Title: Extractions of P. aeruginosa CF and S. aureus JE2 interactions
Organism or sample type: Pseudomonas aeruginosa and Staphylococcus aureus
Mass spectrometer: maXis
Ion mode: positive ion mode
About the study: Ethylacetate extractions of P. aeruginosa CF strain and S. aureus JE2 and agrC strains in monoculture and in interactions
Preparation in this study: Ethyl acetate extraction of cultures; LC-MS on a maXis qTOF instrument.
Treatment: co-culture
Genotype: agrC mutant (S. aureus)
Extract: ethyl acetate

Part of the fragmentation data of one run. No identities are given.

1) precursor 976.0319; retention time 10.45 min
971.6650 8
909.5472 9
847.1058 8
833.6686 8
766.5502 9
761.4726 11
741.3582 11
740.7135 8
582.7227 11
547.7454 8
511.5477 12
510.5373 14
510.4719 5
503.5041 9
502.4742 10
498.5435 7
497.5312 22
496.5259 62
496.2776 11
495.5586 17
495.5406 27
495.2777 8
494.5485 100
494.4526 8
481.4966 9
480.5057 10
466.5177 8
454.2152 9
402.9256 10
398.8451 8
375.2376 11
310.1223 10
303.8422 9
226.9370 11

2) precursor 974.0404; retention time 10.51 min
906.6331 8
899.1697 11
892.0759 7
887.6528 11
882.6198 8
870.1058 8
855.8868 8
853.5768 8
820.6010 8
760.7588 8
746.1780 11
688.3517 7
679.8875 10
672.6881 9
669.1208 8
619.2628 8
511.5431 9
511.1021 9
510.7737 8
510.5474 18
502.4730 9
497.5342 9
496.5240 40
495.5524 23
494.5500 100
494.3508 8
482.5200 8
478.5227 16
449.4938 8
440.1502 11
429.1424 8
423.2751 9
282.3024 8
263.1146 9
243.9394 11
158.9602 9

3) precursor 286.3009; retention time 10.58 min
286.2997 100
284.2852 72
284.0741 3
283.8796 2
260.9046 2
259.8288 2
255.0039 2
254.8355 2
253.8198 3
252.7176 2
243.2312 3
238.2380 2
237.0078 3
222.9060 2
217.0262 2
206.8540 2
204.9549 2
170.0728 2
159.8491 2
155.1460 3
134.1714 2
127.1446 2
106.8975 2
98.0863 3
63.9227 2

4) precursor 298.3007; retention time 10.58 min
298.2987 100
296.2493 19
296.2099 10
279.2253 8
258.2621 7
233.9141 7
224.2243 8
205.1470 7
184.8795 9
171.1048 9
146.0804 7
146.0419 9
142.0796 17
137.1035 10
111.0757 8

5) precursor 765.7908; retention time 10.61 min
729.4138 7
700.2191 8
698.7084 8
694.7002 8
689.7623 7
684.3994 8
674.8268 8
649.3303 11
637.3011 7
633.9193 7
623.2164 8
566.9382 7
566.8813 11
499.7463 8
489.8784 10
482.5058 11
481.5041 36
480.4963 100
465.7957 8
444.8979 7
430.2976 7
424.2460 9
403.2173 7
386.3095 7
384.1377 8
350.3097 7
323.9347 9
308.0020 11
290.1306 7
288.1863 7
287.0944 7
286.1708 7
226.9400 7
223.1319 12
192.1543 10
186.9863 7

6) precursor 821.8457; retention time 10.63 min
818.5270 9
786.0467 9
768.8552 7
757.7590 9
755.2737 7
738.2292 8
708.1464 7
684.7698 5
562.7332 9
516.8188 8
511.5522 7
494.5455 7
485.7990 8
485.5271 9
484.5141 5
483.5119 36
483.4463 7
482.5125 100
481.5002 18
480.4972 10
464.5230 7
460.3736 7
456.4448 8
341.3518 13
341.1693 8
340.3434 6
337.8322 6
308.0334 7
258.2687 7
247.1172 10
240.9150 7
210.8809 9
123.9379 9

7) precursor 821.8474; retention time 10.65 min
817.5878 5
777.8934 5
757.7645 5
742.6213 6
730.6674 6
728.7266 6
727.6846 6
711.6833 6
710.7068 7
698.2666 7
689.1613 6
681.1232 5
598.6946 5
550.4456 7
489.3983 6
484.5143 24
483.5160 32
482.5116 100
481.4993 19
480.4937 31
475.2283 6
464.5036 6
423.7788 5
419.5001 6
387.1823 5
376.6654 6
357.1747 6
340.3463 14
307.9286 6
284.2955 5
216.9153 6
216.0100 6
175.9470 6
158.9571 8
122.0771 8
95.0471 6

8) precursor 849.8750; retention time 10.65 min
807.2972 9
796.3939 11
769.2360 9
762.7142 11
750.2556 9
732.2283 8
718.6664 8
711.2693 8
707.7228 11
670.8362 9
650.7562 9
634.8617 10
570.7499 9
533.1297 9
532.7438 10
512.5443 8
512.4979 8
511.5458 91
510.7467 8
510.5417 100
509.6049 11
509.5374 11
495.2982 9
490.7994 9
395.2679 9
366.9831 9
287.1382 8
264.9190 10
226.9427 8
167.0033 7
158.9596 8
149.0177 10
144.9904 9
144.0572 10
138.8240 13
107.9640 10

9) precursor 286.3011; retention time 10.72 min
286.3011 100
284.3245 3
284.2831 12
281.2233 1
279.1245 1
277.0105 1
270.2255 1
268.2906 2
266.2846 1
261.1039 1
249.8687 2
229.7897 1
225.8993 2
225.7647 2
220.0714 1
186.0450 1
185.0969 2
185.0211 2
178.0706 1
173.0995 2
169.1837 1
146.0636 1
144.9832 1
135.1113 1
103.9305 2
84.9826 1
50.0647 1

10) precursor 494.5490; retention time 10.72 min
494.5505 100
492.5391 2
486.9182 1
479.5271 1
479.4505 1
478.5056 2
477.5219 1
471.2495 1
468.6564 1
459.0379 1
452.3592 1
447.1424 1
438.8901 1
429.3485 1
393.9593 1
368.8842 1
350.0750 1
343.1425 1
314.9390 1
309.8980 1
286.3023 1
280.9063 1
271.3068 1
270.3037 2
268.2854 3
256.2680 1
255.2805 1
244.2546 1
243.2704 1
242.2719 2
226.9458 3
226.9085 1
192.2039 1
145.0095 1
144.0616 1
135.9918 1

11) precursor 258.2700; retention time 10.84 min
258.2700 100
256.2570 5
243.0481 7
240.2636 5
227.1364 6
210.9300 5
196.0027 7
188.9755 5
186.0540 8
178.9837 6
175.0529 6
159.1127 6
147.0635 6
144.0582 10
115.1225 8
105.9530 7
103.9285 6
89.9048 6

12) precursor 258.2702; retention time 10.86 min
258.2704 100
256.2838 8
256.2494 11
241.1344 9
240.2606 11
236.2668 9
193.0243 7
188.9776 10
178.9827 7
175.0521 10
141.8845 8
136.1056 9
121.9606 8
111.0778 7
71.8936 8

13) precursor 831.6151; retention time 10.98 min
829.5074 6
828.7451 6
816.8651 7
774.5165 6
771.6777 6
767.7518 6
749.6778 6
710.3088 6
709.1371 9
699.1609 6
599.3326 10
590.8122 6
583.7849 7
578.7562 6
558.8564 6
550.3568 6
530.7107 5
526.8480 6
494.5499 8
482.5146 6
469.1176 7
466.5003 6
448.4142 6
429.3076 9
428.3107 53
427.3038 100
425.0252 5
323.0541 5
304.8699 8
303.8873 5
235.0692 5
234.8922 6
226.9774 6
226.9445 12
220.9255 7
204.2233 6

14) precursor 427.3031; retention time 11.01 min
427.3043 100
425.4437 15
425.3084 8
424.4363 37
424.3445 8
422.8575 7
385.2931 8
383.8412 6
362.9110 6
324.3145 7
310.8307 8
265.7262 7
243.2374 6
228.2309 10
226.9429 22
200.2017 8
190.9615 8
172.8168 8
158.9700 8
154.8363 8
147.1311 7

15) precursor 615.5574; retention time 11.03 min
615.5607 100
613.3785 6
612.8754 9
596.6947 8
588.1786 8
555.7909 6
538.7369 7
519.3828 7
515.7606 9
512.5609 9
505.8289 6
485.4306 6
478.8014 6
470.1440 8
435.7685 8
425.1606 9
410.8139 7
366.7924 7
365.2465 8
362.8125 9
353.3970 7
352.7949 9
344.8701 6
342.8660 7
338.3189 7
328.3664 8
284.8663 8
284.2754 7
269.2188 7
226.9448 6
218.9126 7
216.9587 6
212.0936 6
158.9571 17
144.0596 9
136.0289 6

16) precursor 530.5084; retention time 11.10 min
530.5070 100
528.5239 11
528.2331 4
527.5286 4
500.7300 4
484.7686 4
444.4068 4
437.8816 5
397.3361 4
394.8723 5
394.3544 4
392.3058 4
376.2715 4
362.8959 4
352.1821 6
311.2448 4
290.8904 4
283.2595 4
282.7673 4
266.2748 5
261.9117 5
258.0289 5
253.8357 4
226.9473 5
206.0990 4
205.0147 4
194.8202 5
184.8776 4
158.9571 4
146.1165 6

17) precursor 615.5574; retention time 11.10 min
615.5582 100
613.6147 5
613.3859 5
611.6000 4
594.9507 4
584.8769 4
581.2917 4
579.3644 4
575.7866 5
572.5580 4
480.8853 4
471.8545 4
448.3089 5
437.1781 4
432.2277 4
420.9034 4
414.8132 4
414.2737 4
362.9186 5
344.8626 4
333.1806 5
330.1143 4
290.2086 4
226.9429 4
223.9085 4
216.9353 4
159.0298 4

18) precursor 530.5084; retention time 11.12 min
530.5100 100
528.5305 12
528.4344 6
528.2651 3
523.5231 4
513.6609 4
509.7082 4
491.5272 3
487.5025 4
485.3253 4
471.5346 4
451.4961 3
438.8066 4
438.7608 4
411.1407 5
377.1909 3
366.8953 4
364.2354 4
346.8132 5
305.0437 3
249.9976 4
233.1264 4
226.9421 7
202.7725 4
176.9198 4
133.0877 5

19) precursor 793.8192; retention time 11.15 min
728.8124 9
683.7122 10
671.8727 10
616.7592 9
523.1907 8
513.8955 9
511.5746 11
510.5337 13
509.5323 26
508.5275 100
508.3611 8
503.3075 10
501.3225 9
493.7757 9
447.3233 10
434.8300 9
374.9600 9
362.9186 10
344.8774 10
333.1297 9
324.3360 9
320.8543 10
288.1902 11
286.1677 17
284.2754 10
267.1719 12
226.9804 10
226.9444 9
218.9070 11
216.9206 17
207.9461 8
198.9602 10
175.9021 11
158.9580 14
146.9983 9
82.9002 11

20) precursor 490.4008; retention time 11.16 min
490.4079 100
488.4345 23
488.3597 24
488.3186 29
488.2674 29
488.1970 34
487.3427 23
487.3091 30
487.2696 29
470.1440 32
446.9782 27
421.3241 25
406.7819 24
400.4644 28
380.7942 22
379.8239 27
358.8391 23
357.1220 34
352.8844 16
311.3853 24
309.2922 32
308.8933 34
277.1628 32
240.9057 24
227.9470 23
226.9433 88
222.9033 20
218.9185 30
216.9177 24
185.8802 22
184.8789 21
158.9596 25
145.9337 32
137.0499 23
127.1446 26
119.1222 27

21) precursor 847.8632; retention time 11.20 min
845.1026 4
844.6282 3
829.5361 3
749.2473 4
709.7891 4
640.7927 3
595.8151 3
566.8671 4
548.8171 3
512.8538 3
511.5528 11
510.7781 3
510.5403 22
509.5346 32
508.5267 100
506.4154 4
504.7641 4
482.5153 12
475.3888 4
445.3555 3
442.1022 3
404.3490 4
383.8529 4
379.7153 3
372.1481 3
354.8914 3
327.8509 4
327.3274 5
324.8129 4
316.3640 3
286.2957 3
284.2787 3
279.3041 4
260.1336 4
226.9455 5
216.9177 4

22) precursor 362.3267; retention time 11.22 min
362.3256 100
360.3639 8
360.2219 45
349.3387 19
329.2061 9
317.3276 14
316.3746 8
315.1334 7
310.2975 13
296.8611 9
291.3115 8
288.1474 12
284.3458 8
282.2689 9
267.2467 8
263.1135 8
235.2309 11
227.9470 8
226.9428 7
219.0834 8
211.1873 10
179.1745 8
166.0662 8
161.0466 8
161.0087 8
160.9582 8
158.9602 43
156.1641 11
156.1264 8
140.0520 12
139.1056 10
121.0918 11
117.0675 10
116.0533 11
111.0673 9
102.0843 8

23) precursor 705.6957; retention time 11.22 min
704.1912 6
703.1867 12
702.4129 4
663.4226 5
663.3364 4
638.3063 4
544.6846 5
530.3852 4
467.2873 6
455.2931 4
454.3381 4
368.3693 4
368.2766 5
367.3642 23
366.3616 84
362.3256 7
361.6950 5
349.3424 6
342.3462 5
341.3455 25
340.3470 100
338.3262 5
268.2661 4
261.2407 4
237.8449 4
226.9431 5
216.9147 4
191.1706 4
170.9720 4
170.1506 4
158.8266 5
126.9113 4
125.1351 4
121.0940 5
113.0943 5
109.0961 4

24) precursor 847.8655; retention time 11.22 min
845.0587 3
779.9263 3
779.1483 2
513.7557 3
512.5493 4
512.0159 3
511.5481 11
510.5363 32
509.5281 39
508.6842 3
508.5269 100
508.3521 2
493.7624 3
493.5280 3
488.8217 3
484.5583 3
483.5651 3
483.5178 9
482.5135 36
480.5018 6
480.0084 3
464.5465 3
449.1057 3
448.7261 2
439.1653 3
408.9765 3
376.8856 3
312.9114 3
306.8783 3
279.9265 2
269.8494 3
256.2544 3
246.9483 3
226.9492 3
187.0815 3
118.1185 3

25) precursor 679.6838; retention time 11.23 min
678.0101 5
677.9635 4
677.4290 6
676.4217 5
669.9189 4
664.4291 4
615.5587 4
585.7629 4
529.5696 4
500.7790 4
495.2516 4
446.3641 5
342.3427 6
341.3472 22
340.9854 4
340.8531 4
340.3458 100
339.7187 4
338.3032 4
333.9112 5
313.2706 4
311.2835 4
296.0832 5
256.9495 5
249.1393 4
245.0597 5
239.0958 3
235.1210 4
213.1819 4
191.1706 5
186.8937 5
184.8884 3
137.1151 4
117.0933 4
88.0406 6

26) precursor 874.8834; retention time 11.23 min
833.7144 2
789.0012 2
762.8351 3
593.2576 3
550.5529 2
538.5752 2
537.5688 2
533.2399 2
513.5933 2
512.2418 3
511.5442 19
510.5412 31
510.3105 2
510.1711 2
509.5295 51
508.5272 100
508.3431 2
508.3047 2
507.4102 2
507.0547 2
482.5042 2
460.9203 2
452.0333 2
436.8827 2
433.3207 2
404.9095 2
399.7438 2
368.3780 3
286.2923 2
284.3123 2
258.2655 3
250.8953 2
240.9119 2
237.9708 2
232.7861 2
224.9401 2

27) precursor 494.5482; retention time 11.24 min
494.5490 100
492.5261 2
492.2996 1
491.4238 1
491.2902 2
485.7507 1
479.4199 1
475.2239 1
461.2664 2
400.8349 1
396.2458 1
387.3703 2
378.3398 1
354.9139 2
334.1367 1
286.3010 2
282.3036 2
272.3037 2
270.3044 2
268.2908 2
264.1324 1
258.2728 2
254.2814 4
241.2688 1
240.2615 2
235.0539 1
229.1414 2
226.9421 1
204.0868 1
179.1505 1
171.0605 1
158.9581 1
141.1529 2
129.1000 1
101.9054 1
71.0892 2

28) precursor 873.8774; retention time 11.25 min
511.5453 12
510.5409 42
509.5303 44
508.5274 100
467.5583 3

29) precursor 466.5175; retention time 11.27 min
466.5180 100
464.2805 3
463.4532 3
459.5540 3
457.0104 3
435.2244 3
415.1578 3
414.7929 3
413.3430 3
409.9834 3
384.8635 3
366.3694 3
363.2372 3
361.7210 3
354.0071 3
318.0087 3
308.9738 3
281.2833 3
278.7556 4
278.2076 3
273.1057 3
268.9935 3
256.2576 3
252.2590 3
248.9760 3
243.9351 3
243.2769 4
236.2332 3
232.9684 3
229.2499 4
211.1440 4
100.1004 3
100.0718 29
56.9400 3

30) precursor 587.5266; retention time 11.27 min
587.5267 100
585.9604 4
585.4784 6
585.4164 4
584.4486 4
535.1075 4
530.4356 4
526.2087 4
480.5754 4
458.8929 4
453.0790 3
420.8667 3
405.2139 3
402.3664 3
401.2334 3
312.8374 4
301.8921 4
281.2867 3
250.1707 4
242.1863 4
208.9230 4
204.0668 4

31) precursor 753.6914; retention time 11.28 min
751.4998 6
716.4005 4
713.3599 4
712.3453 10
711.3526 16
710.8605 3
710.3592 12
709.3568 22
640.0272 4
622.8983 4
587.7925 3
570.8687 3
510.5363 5
498.8791 3
487.2388 3
480.8227 4
451.9571 4
443.2621 4
392.3807 3
390.3406 3
390.1328 4
389.3446 26
388.3404 100
383.3111 4
342.8808 4
338.8938 4
312.8762 4
275.6937 4
243.1691 3
235.9121 3
226.9459 6
221.0823 4
218.9980 3
166.0760 3
153.9831 3
82.0705 4

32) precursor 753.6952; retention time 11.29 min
713.3636 13
712.3390 17
711.7258 10
711.3566 11
711.2798 9
710.3505 25
709.9110 12
709.3604 45
694.3457 7
656.2968 7
653.2921 9
624.0513 8
608.2478 9
546.8445 9
511.5352 8
507.8182 9
488.8613 7
461.7538 10
411.4394 8
390.3559 12
389.4059 7
389.3415 33
388.3395 100
366.8801 10
362.8997 8
352.8958 8
351.2005 8
342.7407 8
313.8732 8
313.1684 9
301.1146 8
250.1519 9
244.1788 7
243.9301 8
240.9088 9
102.8498 10

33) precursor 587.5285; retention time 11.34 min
587.5278 100
585.6087 1
585.4575 2
584.8721 1
584.4477 1
562.5632 1
555.8472 1
549.6426 1
540.8593 1
537.3981 1
533.4054 1
519.7775 1
513.4579 1
503.3209 1
496.2110 1
462.8322 1
455.1445 1
455.1105 1
447.8960 1
423.7460 1
411.1004 1
369.2895 1
348.8435 1
327.2242 1
327.1414 1
325.1537 1
296.7445 1
284.2384 1
247.0421 1
228.9456 1
226.9384 2
218.9273 1
216.9147 1
210.1128 1
191.8564 1
120.9823 1

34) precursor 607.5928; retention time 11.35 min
607.5909 9
605.3925 11
604.5084 14
585.4932 7
571.3633 7
566.5249 9
565.5475 9
559.4708 9
511.5881 7
511.5421 17
510.5420 62
509.5295 59
509.4128 8
508.5263 100
493.5236 7
380.8019 8
377.3726 7
362.9123 8
344.0279 8
311.2998 11
310.2979 7
306.0003 8
287.1415 8
284.3123 9
284.2757 7
282.3065 11
282.2649 11
270.9621 9
254.1401 8
241.9107 9
235.1118 8
234.8922 7
217.1024 8
200.9458 8
102.1225 8
64.9789 7

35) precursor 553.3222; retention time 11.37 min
553.3270 6
551.6044 11
551.3376 3
551.2723 4
550.6083 23
549.8106 4
549.6753 3
510.2745 3
509.5366 10
508.5291 32
502.4684 3
498.2627 36
497.2606 100
495.5462 3
492.5312 12
489.9884 3
489.1870 4
458.3516 4
452.7614 4
441.2030 18
435.0500 3
420.4421 4
415.2997 4
327.1953 3
321.2715 4
309.1207 3
298.3065 3
270.2821 3
267.1166 3
260.2363 4
256.2474 4
226.9347 4
216.9138 4
161.0744 4
158.9947 4
144.9041 4

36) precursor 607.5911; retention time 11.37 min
607.5897 11
604.5284 6
604.3978 6
567.2272 7
566.5515 11
565.5434 14
511.5522 13
510.5381 43
509.5290 36
508.6034 7
508.5269 100
492.5469 8
489.4423 7
447.8960 7
439.1569 7
378.2197 6
344.3343 7
338.3298 10
322.8681 8
311.3010 7
310.3023 15
307.2654 6
299.2938 7
286.3192 6
284.2802 10
283.3098 8
282.2673 13
272.3004 7
258.2655 6
246.9295 7
241.2363 7
240.2728 7
187.0625 7
151.1462 7
134.9956 6
100.0741 15

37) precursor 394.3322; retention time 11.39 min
394.3339 100
392.4044 3
391.3524 5
391.1792 4
355.2421 4
327.2206 5
324.2542 4
323.2398 4
322.2427 3
291.9335 6
281.2099 4
280.9797 4
267.2532 3
261.9278 4
260.9528 4
257.8179 5
243.9425 4
242.9116 3
232.9896 4
227.2504 4
216.2265 6
178.9880 5
178.1131 5
172.2051 4
164.9137 4
158.9580 9
136.0986 3
134.0894 20

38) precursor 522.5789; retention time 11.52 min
522.5786 100
520.5647 2
520.4174 1
520.3629 2
519.8092 1
506.5202 1
501.8574 1
495.0280 1
481.8852 1
464.5593 1
464.5022 3
388.8484 1
381.4430 1
339.0551 1
312.8656 1
300.3345 1
299.3386 1
298.9909 1
296.3229 1
285.2796 1
284.8998 1
273.9252 1
271.3079 2
270.3063 2
269.1796 1
268.2465 1
264.2133 1
254.2762 1
247.8310 1
227.9409 1
216.9133 1
184.8803 3
184.2020 1
122.9495 1
113.1281 1
107.0766 1

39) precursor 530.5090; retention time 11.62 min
530.5096 100
528.5337 6
528.3154 2
513.8233 2
505.2471 2
497.7950 2
484.1072 2
480.1654 2
456.3129 2
452.4480 2
443.1197 2
420.8873 2
397.1734 2
390.8643 1
383.4397 2
353.3334 2
326.8427 2
324.7949 2
320.3127 2
308.9527 2
268.2954 2
257.0707 2
239.2066 2
232.8712 2
230.9224 2
226.9428 4
222.2824 2
221.1118 2
188.9810 2
160.9658 2
158.9635 2
144.9137 2
116.8436 2
103.0497 2
69.0070 2
55.9203 1

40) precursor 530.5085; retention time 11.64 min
530.5071 100
528.8325 3
528.5317 6
528.4526 2
528.3891 5
528.2559 3
523.0632 3
499.4348 2
451.1324 4
442.9856 3
426.2323 3
393.2090 3
374.0395 2
352.3577 2
330.3132 3
329.2361 2
324.8416 3
323.2473 2
291.2538 2
283.2461 3
268.2919 2
254.7529 2
244.8261 2
235.1241 3
226.9524 4
190.9175 2
158.9660 2
53.9539 2
